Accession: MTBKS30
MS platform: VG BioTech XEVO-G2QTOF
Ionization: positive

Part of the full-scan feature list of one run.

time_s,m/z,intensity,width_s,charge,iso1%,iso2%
637,156.987,1.7e2,2,-,-,-
638,255.231,2.3e2,2,-,-,-
638,132.530,2.2e2,2,-,-,-
638,141.985,2.9e2,2,-,-,-
638,688.529,1.3e2,2,-,-,-
638,147.930,1.3e2,2,-,-,-
638,149.024,1.4e2,7,-,-,-
638,279.232,1.2e2,1,-,-,-
639,85.076,1.6e2,2,-,-,-
639,267.268,2.5e2,3,-,-,-
639,255.235,1.7e2,3,-,-,-
639,286.902,1.2e2,6,-,-,-
640,224.164,2.7e2,2,-,-,-
640,223.987,2.6e2,1,-,-,-
640,147.933,1.5e2,2,-,-,-
640,112.519,3.6e2,9,-,-,-
640,195.995,1.6e2,1,-,-,-
640,110.016,1.5e2,1,-,-,-
640,281.250,1.3e2,2,-,-,-
641,284.912,3.5e2,3,-,-,-
641,91.505,2.3e2,5,-,-,-
642,186.981,3.8e2,4,-,-,-
642,101.070,1.9e2,2,-,-,-
642,286.908,1.4e2,1,-,-,-
642,223.988,2.5e2,3,-,-,-
642,142.123,2.3e2,7,-,-,-
642,621.398,1.5e2,1,-,-,-
643,130.050,1.7e2,5,-,-,-
643,156.991,1.7e2,4,-,-,-
643,171.148,1.7e2,1,-,-,-
643,132.528,1.2e2,2,-,-,-
644,140.995,3.3e2,3,-,-,-
644,128.107,1.6e2,6,-,-,-
644,577.373,1.3e2,1,-,-,-
644,141.982,3.2e2,4,-,-,-
644,131.533,3.3e2,4,-,-,-
644,284.915,2.6e2,4,-,-,-
644,178.991,1.2e2,2,-,-,-
644,142.123,2.8e2,4,-,-,-
644,190.959,1.8e2,5,-,-,-
